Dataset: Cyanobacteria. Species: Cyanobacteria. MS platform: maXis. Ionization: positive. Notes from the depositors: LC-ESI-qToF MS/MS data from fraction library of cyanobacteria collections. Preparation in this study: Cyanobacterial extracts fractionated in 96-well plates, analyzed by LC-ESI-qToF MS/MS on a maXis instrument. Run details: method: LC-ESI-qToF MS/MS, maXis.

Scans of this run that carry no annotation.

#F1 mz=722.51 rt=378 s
Product m/z;relative abundance
722.52;100
684.72;60
674.75;57
663.77;63
593.24;54
576.77;59
569.43;60
517.92;74
492.91;60
419.17;60
351.23;69
302.19;69
271.15;56
254.91;56
247.20;72
171.06;79
151.97;60
62.21;74

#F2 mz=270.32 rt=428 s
Product m/z;relative abundance
270.32;100
270.14;4
251.20;4
244.82;4
230.23;4
229.01;4
228.14;4
223.21;4
203.06;4
184.05;4
168.10;4
166.67;4
160.13;4
158.97;4
158.19;4
155.96;5
135.05;4
107.56;4

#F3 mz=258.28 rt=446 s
Product m/z;relative abundance
258.28;100
258.18;5
258.11;5
256.26;6
236.09;7
234.93;7
233.10;5
229.16;4
223.13;5
215.50;5
207.18;5
200.07;4
189.16;7
189.00;4
153.13;5
149.14;6
134.07;4
115.95;7

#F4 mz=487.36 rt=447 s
Product m/z;relative abundance
487.36;100
487.24;5
485.78;5
485.28;6
463.28;5
442.20;5
430.87;4
421.02;6
418.89;4
416.91;5
415.33;5
392.22;4
374.06;6
372.88;5
353.36;5
350.89;5
324.88;5
323.23;4

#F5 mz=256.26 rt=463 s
Product m/z;relative abundance
256.26;100
240.27;2
214.92;2
199.09;2
195.28;2
195.14;2
187.07;2
179.50;2
179.15;2
170.01;2
158.16;2
153.70;2
149.48;2
139.12;2
128.11;2
114.88;2
102.09;3
98.73;2

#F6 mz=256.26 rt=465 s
Product m/z;relative abundance
256.26;100
240.27;2
237.18;3
236.65;4
224.07;3
199.15;3
191.18;3
190.05;2
189.17;2
173.92;3
169.96;3
157.59;3
153.12;2
151.86;2
116.72;2
101.31;2
95.09;2
83.02;3

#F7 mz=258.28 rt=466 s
Product m/z;relative abundance
258.28;100
256.26;66
244.96;7
240.27;7
215.08;7
205.05;8
201.19;7
199.10;7
195.91;8
188.06;8
150.13;6
147.12;8
133.10;7
132.93;7
132.08;10
120.29;10
107.09;9
102.09;10

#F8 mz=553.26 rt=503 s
Product m/z;relative abundance
553.32;6
553.26;100
553.10;4
551.35;10
551.10;4
545.65;5
502.87;4
418.88;6
327.88;3
285.10;4
282.90;4
282.26;3
254.14;4
220.93;4
213.22;4
184.00;4
133.06;4
123.04;4

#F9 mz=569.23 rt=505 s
Product m/z;relative abundance
569.43;5
569.23;100
553.43;3
525.28;2
523.74;3
472.35;2
441.29;2
430.92;5
364.86;2
362.93;4
351.13;3
314.40;3
311.20;3
226.95;6
215.02;2
211.08;3
165.09;2
158.96;3

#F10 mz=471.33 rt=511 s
Product m/z;relative abundance
471.33;100
471.25;7
469.32;10
468.30;7
441.26;8
439.21;7
433.14;8
433.11;6
413.00;8
394.81;7
363.18;6
358.14;8
357.15;7
288.13;6
276.16;7
264.92;9
235.12;7
158.96;9

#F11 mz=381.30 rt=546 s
Product m/z;relative abundance
381.30;100
381.18;5
381.13;6
379.28;6
378.31;7
361.13;5
333.82;5
301.09;5
300.87;5
295.12;5
266.00;5
242.93;5
239.24;5
172.89;5
123.12;5
111.08;6
109.10;6
107.42;6

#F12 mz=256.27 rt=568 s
Product m/z;relative abundance
256.36;3
256.31;3
256.26;100
256.20;5
256.06;3
238.26;6
237.21;3
223.65;3
216.00;3
212.15;3
197.02;3
192.88;3
179.14;3
169.91;3
153.16;3
149.09;3
98.10;3
71.43;3

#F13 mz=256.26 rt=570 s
Product m/z;relative abundance
256.26;100
256.18;4
245.08;3
234.18;3
231.09;4
210.11;4
190.97;3
189.05;3
181.16;4
157.94;4
156.89;3
151.11;3
139.15;3
119.06;3
109.10;4
101.17;3
88.45;4
79.88;4

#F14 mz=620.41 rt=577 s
Product m/z;relative abundance
620.41;100
618.91;7
618.53;7
618.44;6
617.92;6
617.41;18
609.43;7
531.69;6
472.91;6
430.92;7
366.15;6
284.99;7
281.90;7
263.12;9
174.94;9
172.12;8
158.97;9
122.56;7

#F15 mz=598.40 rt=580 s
Product m/z;relative abundance
598.40;100
596.89;5
596.61;6
596.47;7
596.41;8
595.38;12
562.87;6
546.97;6
515.35;5
498.91;6
494.30;6
430.92;5
422.96;5
362.93;9
284.98;5
226.95;11
158.96;6
110.14;6

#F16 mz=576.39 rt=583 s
Product m/z;relative abundance
576.38;100
573.93;11
573.40;9
571.90;5
565.89;5
541.87;5
540.37;5
529.16;5
485.31;5
475.16;5
442.87;9
429.37;4
417.56;4
380.77;5
358.27;5
254.14;5
226.95;6
135.06;4

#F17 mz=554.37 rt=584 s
Product m/z;relative abundance
554.53;13
554.37;100
551.85;8
551.69;7
551.64;15
551.36;11
551.33;7
543.39;7
534.55;7
519.31;8
331.33;8
314.24;8
306.90;8
232.12;7
226.95;13
216.92;9
187.15;7
173.15;7

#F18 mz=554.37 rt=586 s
Product m/z;relative abundance
554.37;100
552.39;6
551.90;7
551.63;11
551.37;5
550.61;5
543.39;5
518.83;6
508.80;5
484.85;5
483.30;5
420.89;5
280.91;5
269.15;5
265.21;5
232.13;6
173.96;5
164.92;6

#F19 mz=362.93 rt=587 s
Product m/z;relative abundance
363.25;17
363.16;15
361.34;6
352.41;7
331.27;8
311.88;8
295.12;6
284.30;6
262.81;6
250.84;6
227.96;9
226.95;100
195.13;7
192.08;6
158.96;30
155.08;7
111.94;6
90.98;6

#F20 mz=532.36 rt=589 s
Product m/z;relative abundance
532.55;5
532.50;5
532.36;100
532.09;5
530.53;60
530.38;7
529.88;8
529.37;8
521.37;9
496.34;5
495.34;5
466.22;7
465.22;5
402.93;5
329.24;6
232.13;4
226.95;9
158.97;8

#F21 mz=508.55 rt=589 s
Product m/z;relative abundance
508.55;100
505.57;6
493.56;6
492.55;8
474.31;6
464.24;7
439.14;7
391.18;6
383.79;7
378.34;6
352.37;8
334.81;7
295.23;7
284.29;7
256.26;7
185.89;6
133.08;7
132.99;6

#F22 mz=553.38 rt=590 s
Product m/z;relative abundance
553.55;4
553.38;100
553.31;4
551.82;4
551.64;8
551.33;10
550.63;17
550.58;4
550.33;4
539.77;4
518.85;5
516.79;4
488.85;4
471.17;4
423.34;4
290.23;4
243.17;4
226.95;9

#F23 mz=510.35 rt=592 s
Product m/z;relative abundance
510.56;31
510.35;58
510.21;8
508.65;7
508.55;100
508.42;7
507.30;11
504.70;7
380.12;9
373.72;9
373.22;7
371.80;7
306.89;9
299.92;7
254.65;7
214.11;7
104.63;8
102.07;7

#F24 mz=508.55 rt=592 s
Product m/z;relative abundance
508.73;7
508.54;100
506.61;8
471.01;7
470.21;8
467.11;7
464.37;7
371.16;7
369.20;8
341.15;8
296.98;7
285.30;7
284.29;10
256.26;23
231.86;9
226.96;10
122.70;7
102.09;7

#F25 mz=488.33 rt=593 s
Product m/z;relative abundance
488.33;100
488.19;10
486.49;8
486.33;10
485.79;7
485.35;15
485.12;7
451.78;8
444.80;7
442.20;8
352.89;8
329.25;11
177.09;7
167.05;8

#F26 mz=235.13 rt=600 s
Product m/z;relative abundance
235.21;8
235.13;100
233.11;5
215.44;11
207.10;9
205.27;13
193.19;9
177.12;11
170.57;10
153.08;8
140.00;9
135.05;19
122.06;8
117.86;13

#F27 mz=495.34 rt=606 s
Product m/z;relative abundance
495.57;8
495.30;100
493.28;10
493.24;6
455.33;6
443.55;6
430.92;6
405.17;6
362.93;14
330.26;7
268.31;6
265.79;6
227.00;7
226.95;22
220.94;10
158.96;16
125.13;8
90.98;6

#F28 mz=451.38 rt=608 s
Product m/z;relative abundance
451.38;100
451.24;6
448.31;6
414.27;9
413.26;14
411.47;6
386.98;7
385.17;6
317.89;6
317.21;9
271.65;8
259.02;9
232.13;6
158.97;8

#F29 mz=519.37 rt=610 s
Product m/z;relative abundance
519.34;16
517.36;16
473.32;17
457.20;15
454.41;19
452.55;18
452.38;39
451.38;100
395.23;20
378.04;18
363.94;17
360.32;16
305.14;16
284.87;16
270.27;15
263.05;16
185.17;23
180.07;19

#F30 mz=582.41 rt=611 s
Product m/z;relative abundance
582.63;6
582.40;100
580.73;7
580.06;7
561.37;6
446.88;6
445.87;6
378.83;6
312.98;6
262.87;6
243.18;7
242.93;6
231.20;6
214.66;7
203.18;6
175.95;6
158.96;6
116.02;6

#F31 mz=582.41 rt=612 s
Product m/z;relative abundance
582.73;4
582.40;100
580.84;3
580.42;4
580.36;3
579.93;6
514.80;4
482.31;3
446.89;4
442.88;4
430.94;4
311.30;7
273.06;4
272.20;5
242.93;7
184.89;4
159.98;5
76.76;4

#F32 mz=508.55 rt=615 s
Product m/z;relative abundance
508.86;6
508.54;100
505.83;6
503.77;6
494.49;5
439.14;9
372.16;5
371.00;6
327.81;7
306.90;8
284.29;10
257.27;7
256.26;8
252.93;6
226.95;10
223.10;6
190.88;6
190.64;7

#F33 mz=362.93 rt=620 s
Product m/z;relative abundance
363.25;18
363.17;21
361.24;11
361.21;7
361.12;8
360.40;7
306.28;7
303.15;8
265.14;7
252.88;7
246.88;7
235.14;7
226.95;100
226.92;8
158.99;7
158.97;53
126.61;7
113.90;6

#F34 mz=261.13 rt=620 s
Product m/z;relative abundance
261.13;100
259.28;14
259.02;5
241.18;10
220.43;7
210.00;8
180.99;9
99.77;8

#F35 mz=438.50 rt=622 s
Product m/z;relative abundance
438.69;7
438.51;100
438.35;6
422.44;6
399.30;6
395.10;6
393.79;6
381.82;8
371.16;31
340.35;6
253.87;8
243.28;6
217.57;6
204.97;6
189.07;6
186.25;6
184.01;7
71.11;6

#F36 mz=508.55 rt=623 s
Product m/z;relative abundance
508.54;100
505.34;8
492.53;9
455.99;8
437.23;8
429.22;8
371.16;8
326.33;8
313.03;9
306.90;16
285.30;8
284.29;13
256.27;20
226.95;15
174.51;8
158.96;12
140.44;9
59.78;8

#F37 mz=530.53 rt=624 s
Product m/z;relative abundance
530.53;100
530.37;4
528.65;5
528.55;6
507.28;4
496.34;5
495.33;5
494.28;4
427.63;4
388.85;5
308.89;5
304.97;4
263.13;5
236.13;4
227.95;4
226.95;18
145.08;4
90.98;5

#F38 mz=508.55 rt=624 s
Product m/z;relative abundance
508.55;100
471.79;5
400.85;5
373.72;6
371.16;8
367.10;5
313.32;5
306.90;5
285.30;5
284.29;7
257.27;5
256.27;11
250.14;5
226.95;11
210.12;7
167.43;7
158.97;5
144.07;5

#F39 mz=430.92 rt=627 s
Product m/z;relative abundance
431.26;8
429.26;7
429.22;7
428.29;7
363.20;10
362.93;10
320.86;9
311.29;7
294.94;7
252.87;12
250.88;7
226.95;100
216.92;8
180.37;7
158.96;36
149.02;7
75.64;7
57.53;7

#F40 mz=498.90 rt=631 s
Product m/z;relative abundance
496.81;4
496.55;7
495.34;4
455.30;5
432.26;4
430.91;9
388.85;8
362.93;11
362.21;4
294.95;9
229.95;4
228.96;6
226.95;100
163.10;5
158.96;8

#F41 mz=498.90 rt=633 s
Product m/z;relative abundance
496.81;9
496.35;12
496.31;9
495.84;11
495.57;9
368.16;11
362.93;11
311.10;8
294.94;28
276.14;8
252.88;12
246.19;10
228.95;11
226.95;100
197.03;8
158.96;26
132.99;9
126.23;10

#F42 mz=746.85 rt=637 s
Product m/z;relative abundance
746.84;37
744.82;17
744.48;8
711.39;17
710.38;40
709.38;100
693.35;11
607.27;8
571.24;8
526.83;7
430.91;12
362.93;15
265.94;8
227.96;8
226.95;15
200.95;12
158.97;8
62.02;7

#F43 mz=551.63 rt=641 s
Product m/z;relative abundance
551.72;34
551.62;100
551.35;51
549.62;42
549.35;27
548.83;35
544.58;30
543.87;30
508.55;57
492.54;29
483.27;55
441.31;33
429.08;33
281.20;27
280.29;38
243.94;30
200.95;38
140.96;33

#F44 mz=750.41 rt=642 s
Product m/z;relative abundance
750.40;6
746.85;5
713.39;5
712.38;25
711.38;58
710.38;51
709.38;100
226.95;4

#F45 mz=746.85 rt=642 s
Product m/z;relative abundance
746.85;23
711.38;15
710.38;32
709.38;100
694.35;7
693.35;9
540.88;8
474.95;4
473.82;5
466.07;5
441.29;4
388.91;5
353.75;6
320.86;4
243.94;4
242.28;4
226.95;11
158.97;5

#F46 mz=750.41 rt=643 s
Product m/z;relative abundance
746.84;4
713.39;5
712.38;28
711.38;56
710.38;50
709.38;100
158.96;5

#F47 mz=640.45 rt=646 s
Product m/z;relative abundance
640.44;100
638.67;6
609.37;6
606.37;6
569.31;6
510.24;7
469.28;6
371.17;9
362.85;6
353.80;6
350.83;8
330.18;6
301.21;6
294.95;5
226.95;16
158.97;6
123.12;6
106.95;6

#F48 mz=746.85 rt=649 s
Product m/z;relative abundance
746.85;6
711.38;12
710.38;34
709.38;100
693.35;7

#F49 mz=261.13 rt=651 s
Product m/z;relative abundance
261.23;5
261.13;100
261.08;7
259.29;5
259.15;6
259.12;4
259.03;6
258.30;6
195.17;10
188.99;6
187.17;8
149.81;7
135.07;6
103.86;5
54.61;6

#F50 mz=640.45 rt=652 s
Product m/z;relative abundance
640.65;4
640.59;3
640.44;100
638.48;3
637.97;3
630.45;2
575.12;2
507.14;2
504.84;2
457.93;2
430.91;2
401.94;3
371.16;3
364.92;2
362.93;3
243.18;3
226.95;5
158.97;2

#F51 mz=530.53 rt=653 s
Product m/z;relative abundance
530.53;53
530.37;14
528.55;12
528.50;13
528.29;11
525.82;8
461.80;10
424.96;10
415.80;8
399.12;9
362.93;14
294.93;13
235.13;8
227.95;12
226.95;100
184.88;16
146.12;8
63.58;8

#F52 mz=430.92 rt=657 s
Product m/z;relative abundance
431.28;8
430.96;8
429.32;8
428.73;8
428.33;8
362.92;7
360.24;8
337.33;9
300.32;7
247.88;8
228.95;8
227.95;13
226.95;100
201.42;8
162.18;8
158.97;25
139.99;7
90.98;8

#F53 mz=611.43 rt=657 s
Product m/z;relative abundance
611.43;100
608.68;17
608.35;10
540.89;12
535.37;10
531.51;11
474.94;10
472.91;13
447.90;15
430.93;9
404.91;12
362.93;11
306.91;11
294.94;9
269.86;16
252.87;9
226.95;25
84.80;9

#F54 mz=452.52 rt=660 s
Product m/z;relative abundance
452.52;100
452.40;5
450.50;4
430.91;6
427.37;5
384.20;6
383.27;5
365.91;4
347.18;5
339.69;4
329.16;4
315.19;5
283.75;5
261.02;6
228.27;9
179.14;4
173.08;4
134.14;4

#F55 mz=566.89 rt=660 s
Product m/z;relative abundance
567.28;9
564.60;10
564.37;9
563.31;9
498.90;9
455.31;11
432.94;9
430.91;76
364.93;12
363.93;13
362.93;100
343.27;9
337.85;10
325.33;9
294.94;17
226.95;91
158.96;27
97.81;11

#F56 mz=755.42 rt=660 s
Product m/z;relative abundance
713.38;16
712.38;57
711.38;100
710.38;37
695.35;8

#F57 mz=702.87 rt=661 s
Product m/z;relative abundance
699.51;12
669.98;11
669.47;11
651.03;11
566.89;22
498.89;29
431.08;10
430.92;98
402.23;12
374.89;11
362.93;52
347.50;11
226.95;100
226.91;10
189.17;12
158.96;20
112.77;12
106.14;11

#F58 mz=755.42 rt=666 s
Product m/z;relative abundance
713.38;17
712.38;71
711.38;100
710.38;43
696.35;5
695.35;6
694.35;5

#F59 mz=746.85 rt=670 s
Product m/z;relative abundance
711.38;16
710.38;39
709.38;100
693.35;4

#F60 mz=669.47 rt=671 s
Product m/z;relative abundance
669.46;100
667.50;3
667.40;3
667.40;3
667.11;2
666.98;3
666.65;4
665.79;2
659.47;3
658.47;2
647.01;2
566.89;3
498.91;5
430.91;8
399.09;2
362.93;15
226.95;16
158.96;3
